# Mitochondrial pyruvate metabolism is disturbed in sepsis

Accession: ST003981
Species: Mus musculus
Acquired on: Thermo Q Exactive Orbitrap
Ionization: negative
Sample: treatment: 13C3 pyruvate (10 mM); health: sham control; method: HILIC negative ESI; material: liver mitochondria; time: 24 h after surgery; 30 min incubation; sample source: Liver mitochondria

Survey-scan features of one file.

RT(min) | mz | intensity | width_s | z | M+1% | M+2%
31.89 | 293.205 | 5.3e5 | 13 | - | - | -
31.90 | 588.510 | 4.1e6 | 14 | 1 | 20 | -
31.90 | 601.523 | 4.1e6 | 15 | 1 | 39 | -
31.90 | 561.488 | 3.8e6 | 11 | 1 | 43 | -
31.90 | 764.548 | 2.6e6 | 27 | - | - | -
31.90 | 701.592 | 2.0e6 | 15 | - | - | -
31.90 | 533.454 | 8.8e5 | 13 | 1 | 37 | -
31.90 | 559.307 | 8.6e5 | 34 | 1 | 36 | -
31.90 | 256.225 | 7.4e5 | 5 | - | - | -
31.90 | 653.583 | 7.4e5 | 14 | - | - | -
31.90 | 652.607 | 5.0e5 | 7 | - | - | -
31.91 | 414.357 | 1.4e6 | 15 | - | - | -
31.91 | 269.247 | 7.8e5 | 20 | - | - | -
31.91 | 258.239 | 7.7e5 | 13 | - | - | -
31.91 | 311.167 | 5.4e5 | 29 | - | - | -
31.91 | 215.073 | 5.2e5 | 188 | - | - | -
31.92 | 116.928 | 9.7e6 | 86 | - | - | -
31.92 | 116.921 | 5.6e6 | 114 | - | - | -
31.92 | 367.242 | 3.7e6 | 34 | 1 | 22 | 35
31.92 | 301.237 | 2.2e6 | 14 | 1 | 20 | -
31.92 | 128.950 | 1.6e6 | 189 | - | - | -
31.92 | 637.522 | 1.6e6 | 13 | - | - | -
31.92 | 291.208 | 1.2e6 | 13 | 1 | 25 | -
31.92 | 341.223 | 9.0e5 | 13 | - | - | -
31.92 | 346.284 | 7.6e5 | 94 | - | - | -
31.92 | 316.255 | 7.4e5 | 14 | - | - | -
31.92 | 355.156 | 5.2e5 | 11 | - | - | -
31.92 | 665.582 | 5.0e5 | 11 | 1 | 54 | -
31.92 | 254.048 | 4.8e5 | 10 | - | - | -
31.93 | 587.507 | 1.1e7 | 15 | - | - | -
31.93 | 255.225 | 1.0e7 | 14 | 1 | 17 | -
31.93 | 351.218 | 1.3e6 | 13 | - | - | -
31.93 | 332.269 | 8.9e5 | 9 | - | - | -
31.93 | 653.514 | 8.6e5 | 98 | - | - | -
31.93 | 339.324 | 7.4e5 | 37 | - | - | -
31.93 | 651.538 | 7.0e5 | 10 | 1 | 41 | -
31.93 | 366.238 | 4.8e5 | 15 | - | - | -
31.94 | 393.293 | 5.9e5 | 16 | - | - | -
31.94 | 305.238 | 5.7e5 | 14 | - | - | -
31.95 | 765.551 | 1.4e6 | 28 | - | - | -
31.95 | 750.563 | 7.0e5 | 15 | - | - | -
31.95 | 779.569 | 5.9e5 | 13 | - | - | -
31.95 | 846.533 | 5.7e5 | 23 | - | - | -
31.96 | 702.595 | 9.9e5 | 14 | - | - | -
31.96 | 601.410 | 6.3e5 | 11 | - | - | -
31.96 | 255.221 | 2.1e6 | 15 | - | - | -
31.96 | 327.288 | 9.3e5 | 11 | - | - | -
31.96 | 383.254 | 6.7e5 | 33 | - | - | -
31.96 | 638.526 | 6.1e5 | 14 | - | - | -
31.96 | 255.196 | 4.6e5 | 8 | - | - | -
31.97 | 482.333 | 5.1e5 | 35 | - | - | -
31.98 | 381.257 | 1.8e6 | 36 | - | - | -
31.99 | 845.530 | 8.9e5 | 30 | - | - | -
31.99 | 293.247 | 7.1e5 | 14 | - | - | -
31.99 | 483.326 | 6.3e5 | 34 | - | - | -
31.99 | 471.379 | 5.0e5 | 38 | - | - | -
31.99 | 440.348 | 5.0e5 | 14 | - | - | -
32.00 | 455.420 | 1.3e6 | 15 | - | - | -
32.00 | 99.009 | 8.5e5 | 115 | - | - | -
32.01 | 214.081 | 4.8e5 | 179 | - | - | -
32.01 | 396.310 | 4.8e5 | 14 | - | - | -
32.02 | 822.534 | 1.4e6 | 29 | - | - | -
32.02 | 256.230 | 8.4e5 | 3 | - | - | -
32.03 | 748.519 | 2.2e6 | 39 | - | - | -
32.03 | 425.337 | 1.7e6 | 16 | 1 | 24 | -
32.03 | 481.329 | 1.6e6 | 40 | - | - | -
32.03 | 673.393 | 8.4e5 | 41 | - | - | -
32.03 | 790.563 | 6.1e5 | 29 | - | - | -
32.04 | 337.309 | 8.8e5 | 28 | 1 | 28 | -
32.04 | 463.287 | 7.9e5 | 16 | - | - | -
32.05 | 821.531 | 2.4e6 | 32 | - | - | -
32.06 | 568.505 | 6.3e5 | 14 | - | - | -
32.07 | 439.316 | 1.6e6 | 15 | 1 | 27 | -
32.08 | 257.239 | 5.8e6 | 4 | - | - | -
32.08 | 486.390 | 7.4e5 | 24 | - | - | -
32.09 | 481.400 | 1.1e6 | 15 | 1 | 36 | -
32.09 | 602.346 | 8.5e5 | 57 | - | - | -
32.10 | 583.352 | 1.4e6 | 208 | - | - | -
32.10 | 381.346 | 1.2e6 | 15 | 1 | 26 | -
32.10 | 473.358 | 7.4e5 | 16 | - | - | -
32.11 | 441.368 | 1.1e6 | 18 | 1 | 30 | -
32.12 | 123.012 | 1.5e6 | 177 | - | - | -
32.12 | 417.323 | 6.5e5 | 11 | - | - | -
32.13 | 326.268 | 1.4e6 | 13 | - | - | -
32.13 | 332.269 | 9.2e5 | 14 | - | - | -
32.14 | 281.237 | 1.6e6 | 7 | - | - | -
32.15 | 255.226 | 1.9e6 | 3 | - | - | -
32.15 | 818.588 | 7.3e5 | 165 | - | - | -
32.15 | 749.522 | 6.4e5 | 38 | - | - | -
32.16 | 537.488 | 3.6e6 | 7 | 1 | 37 | 9
32.16 | 626.346 | 9.2e5 | 48 | - | - | -
32.16 | 671.464 | 5.0e5 | 37 | 1 | 47 | -
32.17 | 602.482 | 6.5e5 | 33 | - | - | -
32.17 | 282.242 | 5.6e5 | 5 | - | - | -
32.17 | 558.401 | 4.9e5 | 15 | - | - | -
32.18 | 563.504 | 8.1e6 | 11 | 1 | 41 | 8
32.18 | 747.516 | 5.2e6 | 36 | - | - | -
32.18 | 613.522 | 4.1e6 | 13 | 1 | 44 | 10
32.18 | 627.538 | 1.6e6 | 13 | 1 | 43 | -
32.18 | 355.262 | 1.0e6 | 12 | 1 | 29 | -
32.18 | 255.226 | 9.3e5 | 4 | - | - | -
32.18 | 727.608 | 9.3e5 | 13 | 1 | 51 | -
32.18 | 909.545 | 7.2e5 | 23 | - | - | -
32.18 | 532.385 | 5.9e5 | 16 | 1 | 45 | -
32.18 | 318.227 | 5.8e5 | 14 | - | - | -
32.18 | 319.220 | 5.7e5 | 13 | - | - | -
32.18 | 804.609 | 5.3e5 | 13 | - | - | -
32.18 | 427.353 | 5.1e5 | 33 | - | - | -
32.19 | 393.293 | 5.0e5 | 26 | - | - | -
32.20 | 363.249 | 1.1e6 | 14 | 1 | 22 | -
32.20 | 377.234 | 5.0e5 | 11 | - | - | -
32.21 | 317.223 | 1.7e6 | 13 | - | - | -
32.21 | 70.314 | 7.2e5 | 13 | - | - | -
32.21 | 284.257 | 6.4e5 | 3 | - | - | -
32.21 | 341.267 | 5.5e5 | 13 | - | - | -
32.21 | 440.373 | 4.9e5 | 15 | - | - | -
32.22 | 337.320 | 3.8e6 | 15 | 1 | 21 | -
32.22 | 499.330 | 1.4e6 | 17 | 1 | 31 | 35
32.23 | 524.378 | 4.9e5 | 18 | - | - | -
32.24 | 283.254 | 6.8e6 | 14 | - | - | -
32.24 | 281.239 | 3.2e6 | 10 | 1 | 21 | -
32.24 | 283.262 | 3.0e6 | 21 | - | - | -
32.25 | 327.252 | 9.9e5 | 14 | - | - | -
32.26 | 391.250 | 1.0e6 | 14 | - | - | -
32.27 | 281.259 | 5.7e5 | 15 | - | - | -
32.27 | 574.414 | 5.4e5 | 15 | - | - | -
32.28 | 281.240 | 3.0e6 | 10 | - | - | -
32.28 | 584.355 | 4.8e5 | 77 | - | - | -
32.30 | 284.266 | 5.7e5 | 23 | - | - | -
32.31 | 365.340 | 1.8e6 | 41 | - | - | -
32.31 | 576.430 | 7.7e5 | 15 | - | - | -
32.31 | 397.342 | 6.3e5 | 18 | - | - | -
32.31 | 284.258 | 6.2e5 | 16 | - | - | -
32.32 | 281.241 | 2.6e6 | 5 | - | - | -
32.32 | 531.473 | 5.0e5 | 16 | - | - | -
32.32 | 539.369 | 4.9e5 | 19 | - | - | -
32.33 | 523.374 | 1.6e6 | 19 | - | - | -
32.35 | 281.257 | 1.5e6 | 9 | - | - | -
32.35 | 453.368 | 1.0e6 | 21 | 1 | 30 | -
32.39 | 331.262 | 4.5e6 | 13 | 1 | 30 | 4
32.39 | 366.344 | 5.9e5 | 39 | - | - | -
32.40 | 881.514 | 7.5e5 | 28 | - | - | -
32.40 | 568.506 | 7.1e5 | 13 | 1 | 30 | -
32.41 | 578.346 | 1.6e6 | 66 | - | - | -
32.42 | 417.332 | 7.2e5 | 17 | - | - | -
32.42 | 212.070 | 5.9e5 | 5 | - | - | -
32.44 | 212.080 | 5.1e5 | 23 | - | - | -
32.47 | 401.337 | 9.4e5 | 45 | 1 | 27 | -
32.47 | 797.531 | 9.2e5 | 36 | 1 | 55 | -
32.47 | 297.278 | 5.8e5 | 20 | - | - | -
32.47 | 579.349 | 5.3e5 | 51 | - | - | -
32.48 | 269.247 | 6.9e6 | 7 | - | - | -
32.48 | 212.080 | 5.1e5 | 3 | - | - | -
32.49 | 605.405 | 1.1e6 | 12 | - | - | -
32.51 | 469.436 | 7.4e5 | 13 | 1 | 28 | -
32.51 | 212.070 | 5.6e5 | 4 | - | - | -
32.51 | 536.443 | 5.4e5 | 16 | - | - | -
32.53 | 269.247 | 9.7e6 | 14 | - | - | -
32.54 | 443.384 | 6.8e5 | 45 | - | - | -
32.55 | 433.355 | 6.0e5 | 18 | - | - | -
32.56 | 270.251 | 1.7e6 | 16 | 1 | 9 | -
32.56 | 299.269 | 7.9e5 | 17 | - | - | -
32.57 | 457.400 | 8.3e6 | 18 | 1 | 28 | 4
32.57 | 339.299 | 8.9e5 | 44 | - | - | -
32.57 | 453.280 | 6.6e5 | 48 | - | - | -
32.57 | 325.320 | 6.3e5 | 19 | - | - | -
32.59 | 452.277 | 2.8e6 | 47 | - | - | -
32.59 | 389.288 | 6.3e5 | 15 | 1 | 25 | -
32.60 | 455.420 | 1.3e6 | 17 | 1 | 32 | -
32.62 | 329.198 | 5.8e5 | 16 | - | - | -
32.62 | 98.061 | 5.4e5 | 22 | - | - | -
32.63 | 534.463 | 7.8e5 | 16 | - | - | -
32.66 | 415.305 | 1.5e6 | 16 | - | - | -
32.67 | 353.315 | 4.1e6 | 14 | 1 | 23 | -
32.67 | 588.430 | 1.9e6 | 21 | - | - | -
32.70 | 589.433 | 6.9e5 | 19 | - | - | -
32.71 | 833.515 | 3.2e6 | 30 | - | - | -
32.71 | 888.554 | 1.2e6 | 44 | - | - | -
32.71 | 98.397 | 1.1e6 | 40 | - | - | -
32.71 | 487.374 | 1.1e6 | 21 | 1 | 31 | -
32.71 | 98.396 | 7.3e5 | 29 | - | - | -
32.72 | 857.515 | 8.6e6 | 29 | 1 | 50 | -
32.72 | 463.326 | 1.5e6 | 206 | - | - | -
32.73 | 469.400 | 1.2e6 | 16 | - | - | -
32.73 | 323.305 | 7.5e5 | 21 | 1 | 27 | -
32.74 | 590.446 | 4.8e6 | 19 | 1 | 33 | -
32.74 | 609.321 | 7.3e5 | 17 | - | - | -
32.74 | 539.369 | 5.5e5 | 20 | - | - | -
32.75 | 554.389 | 4.9e5 | 24 | - | - | -
32.76 | 432.383 | 8.2e5 | 16 | 1 | 35 | -
32.77 | 479.319 | 5.5e5 | 14 | - | - | -
32.78 | 887.552 | 4.9e6 | 49 | - | - | -
32.78 | 861.546 | 2.3e6 | 45 | - | - | -
32.78 | 341.315 | 6.6e5 | 18 | - | - | -
32.80 | 75.009 | 1.6e6 | 5 | - | - | -
32.80 | 346.284 | 1.0e6 | 58 | - | - | -
32.82 | 394.331 | 6.8e5 | 16 | 1 | 28 | -
32.82 | 862.549 | 1.1e6 | 45 | - | - | -
32.85 | 393.293 | 4.5e5 | 8 | - | - | -
32.88 | 455.384 | 6.6e6 | 18 | 1 | 29 | 4
